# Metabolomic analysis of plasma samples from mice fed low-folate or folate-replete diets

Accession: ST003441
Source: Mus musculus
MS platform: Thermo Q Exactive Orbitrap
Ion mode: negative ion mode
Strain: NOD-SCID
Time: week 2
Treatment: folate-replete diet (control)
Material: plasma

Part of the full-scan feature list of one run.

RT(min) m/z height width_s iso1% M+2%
9.25 306.101 3.9e4 9 - -
9.25 369.089 3.8e4 5 - -
9.25 297.244 3.8e4 7 - -
9.27 203.021 4.2e5 9 - -
9.27 145.055 3.7e5 12 - -
9.27 356.151 3.0e5 10 20 -
9.27 367.082 2.7e5 13 - -
9.27 187.109 2.0e5 10 - -
9.27 261.055 1.4e5 10 - -
9.27 322.114 1.2e5 8 - -
9.27 427.073 9.5e4 24 - -
9.27 397.080 8.1e4 31 - -
9.27 402.166 8.1e4 9 - -
9.27 703.211 7.7e4 5 - -
9.27 278.929 7.0e4 7 - -
9.27 529.059 6.8e4 7 - -
9.27 135.045 6.3e4 148 - -
9.27 159.078 5.3e4 7 - -
9.27 266.071 4.6e4 9 - -
9.27 111.045 4.1e4 30 - -
9.29 181.029 4.0e5 14 - -
9.29 481.165 3.8e5 7 - -
9.29 360.012 2.9e5 14 - -
9.29 495.165 2.8e5 8 - -
9.29 333.112 2.6e5 7 - -
9.29 329.088 2.6e5 7 - -
9.29 187.073 2.3e5 10 - -
9.29 108.013 2.2e5 9 - -
9.29 385.093 1.9e5 7 - -
9.29 288.076 1.6e5 8 - -
9.29 205.018 1.5e5 9 - -
9.29 98.025 1.4e5 75 - -
9.29 403.104 1.3e5 10 - -
9.29 549.057 1.3e5 10 - -
9.29 238.987 1.3e5 14 - -
9.29 281.028 1.2e5 9 - -
9.29 438.985 1.0e5 12 - -
9.29 371.073 9.7e4 7 - -
9.29 213.050 7.7e4 8 - -
9.29 457.168 7.1e4 7 - -
9.29 252.055 7.1e4 9 - -
9.29 82.030 5.1e4 22 - -
9.29 221.183 3.9e4 14 - -
9.31 319.028 4.4e5 8 - -
9.31 125.036 2.6e5 10 - -
9.31 188.105 1.7e5 10 - -
9.31 459.170 1.7e5 8 - -
9.31 276.064 1.3e5 8 - -
9.31 231.099 1.1e5 21 - -
9.31 227.104 7.3e4 13 - -
9.31 227.794 6.8e4 54 - -
9.31 110.025 6.2e4 70 - -
9.31 166.051 5.8e4 10 - -
9.31 260.078 5.0e4 7 - -
9.31 807.474 4.7e4 13 - -
9.32 109.041 4.0e5 12 - -
9.32 382.049 4.0e5 12 11 -
9.32 458.127 2.8e5 7 - -
9.32 202.073 1.9e5 12 - -
9.32 101.072 8.5e4 10 - -
9.32 181.966 8.2e4 9 - -
9.32 930.660 6.2e4 9 - -
9.32 365.136 6.2e4 12 - -
9.32 144.046 3.8e4 9 - -
9.34 286.061 3.2e5 9 - -
9.34 432.130 2.9e5 8 - -
9.34 79.957 2.7e5 7 - -
9.34 460.111 2.5e5 7 - -
9.34 492.121 1.5e5 10 - -
9.34 319.079 1.3e5 9 - -
9.34 514.103 1.1e5 7 - -
9.34 183.018 1.1e5 13 - -
9.34 146.046 9.7e4 9 - -
9.34 438.116 9.7e4 7 - -
9.34 632.176 8.6e4 78 - -
9.34 201.020 6.1e4 7 - -
9.34 503.147 5.7e4 8 - -
9.34 219.181 5.3e4 10 - -
9.34 436.114 5.1e4 6 - -
9.34 173.082 3.6e4 73 - -
9.36 335.096 3.6e5 26 - -
9.36 439.056 2.5e5 7 - -
9.36 127.898 2.4e5 56 - -
9.36 145.109 1.8e5 12 - -
9.36 145.098 1.3e5 13 - -
9.36 166.018 1.3e5 8 - -
9.36 337.090 1.0e5 10 - -
9.36 291.131 9.4e4 8 - -
9.36 124.022 7.8e4 17 - -
9.36 145.082 7.6e4 9 - -
9.36 185.082 5.4e4 60 - -
9.36 205.160 5.3e4 121 - -
9.36 168.016 5.3e4 10 - -
9.36 96.009 4.9e4 32 - -
9.36 314.041 4.4e4 7 - -
9.36 381.111 4.2e4 8 - -
9.38 173.010 3.5e5 15 - -
9.38 486.023 1.8e5 16 - -
9.38 363.075 1.5e5 13 - -
9.38 308.033 1.4e5 7 - -
9.38 434.125 1.2e5 9 - -
9.38 270.077 1.1e5 7 - -
9.38 123.999 8.8e4 13 - -
9.38 607.107 7.3e4 9 - -
9.38 123.991 6.0e4 13 - -
9.38 377.003 4.4e4 17 - -
9.40 304.071 4.1e5 20 - -
9.40 846.594 3.4e5 243 - -
9.40 273.000 2.2e5 19 - -
9.40 208.986 1.2e5 22 - -
9.40 529.159 1.0e5 14 - -
9.40 654.176 8.6e4 10 - -
9.40 872.607 6.9e4 116 - -
9.40 482.092 6.9e4 20 - -
9.40 408.045 6.7e4 13 - -
9.40 210.983 5.7e4 12 - -
9.40 158.127 4.9e4 34 - -
9.40 134.047 4.7e4 22 - -
9.40 207.037 4.5e4 9 - -
9.40 155.072 4.3e4 75 - -
9.40 112.988 4.2e4 35 - -
9.40 273.008 4.1e4 22 - -
9.42 286.978 1.8e5 19 - -
9.42 819.564 1.6e5 127 - -
9.42 417.061 9.2e4 10 - -
9.42 842.562 9.2e4 67 60 -
9.42 250.145 5.9e4 34 - -
9.42 199.098 4.9e4 40 - -
9.42 126.056 4.8e4 34 - -
9.42 299.025 4.8e4 25 - -
9.42 433.975 4.5e4 14 - -
9.42 485.026 4.3e4 13 - -
9.42 192.024 4.0e4 9 - -
9.42 294.994 3.8e4 12 - -
9.42 362.078 3.8e4 6 - -
9.44 87.045 2.7e5 20 - -
9.44 115.004 1.7e5 19 - -
9.44 648.077 6.2e4 12 - -
9.44 522.037 5.5e4 10 - -
9.44 626.066 5.5e4 7 - -
9.44 374.038 5.3e4 8 - -
9.46 165.020 3.9e5 50 10 -
9.46 316.035 1.9e5 10 - -
9.46 771.068 1.6e5 8 - -
9.46 239.141 1.1e5 100 - -
9.46 896.082 1.0e5 10 - -
9.46 613.123 7.9e4 13 - -
9.46 461.157 7.3e4 12 - -
9.46 116.935 6.9e4 105 - -
9.46 751.083 6.6e4 8 - -
9.46 918.064 5.3e4 9 - -
9.46 259.014 4.7e4 9 - -
9.46 537.006 4.6e4 10 - -
9.46 398.003 4.6e4 13 - -
9.46 298.024 3.9e4 14 - -
9.48 124.011 4.1e5 19 13 -
9.48 113.036 3.8e5 13 - -
9.48 300.040 1.9e5 13 - -
9.48 624.070 1.7e5 10 - -
9.48 749.087 1.5e5 8 - -
9.48 646.052 1.3e5 12 - -
9.48 257.078 1.3e5 12 - -
9.48 874.102 9.7e4 8 - -
9.48 396.019 9.6e4 10 - -
9.48 259.058 7.4e4 9 - -
9.48 411.984 6.4e4 13 - -
9.48 841.173 5.5e4 7 - -
9.50 521.034 3.5e5 13 - -
9.50 125.005 2.4e5 17 - -
9.50 123.971 2.0e5 12 - -
9.50 543.017 1.5e5 14 - -
9.50 124.045 1.4e5 12 - -
9.50 218.067 1.2e5 13 - -
9.50 591.140 1.2e5 9 - -
9.50 473.163 1.1e5 12 - -
9.50 793.048 8.5e4 12 - -
9.50 363.092 6.9e4 20 - -
9.50 668.032 6.6e4 10 - -
9.50 124.040 5.8e4 46 - -
9.50 866.561 5.6e4 61 - -
9.50 404.106 5.3e4 15 - -
9.50 297.244 4.1e4 63 - -
9.50 154.088 3.4e4 12 - -
9.50 305.075 3.4e4 16 - -
9.52 418.002 2.5e5 17 - -
9.52 173.046 1.6e5 42 - -
9.52 164.000 1.4e5 19 - -
9.52 870.594 1.3e5 101 - -
9.52 396.007 1.2e5 14 - -
9.52 479.924 7.4e4 16 - -
9.52 391.104 5.3e4 13 - -
9.52 336.142 4.5e4 12 - -
9.52 773.064 3.9e4 8 - -
9.52 277.145 3.8e4 78 - -
9.52 185.046 3.7e4 15 - -
9.52 169.124 3.7e4 69 - -
9.54 278.043 1.4e5 13 - -
9.54 266.089 1.0e5 13 - -
9.54 201.077 5.6e4 19 - -
9.54 409.100 5.5e4 20 - -
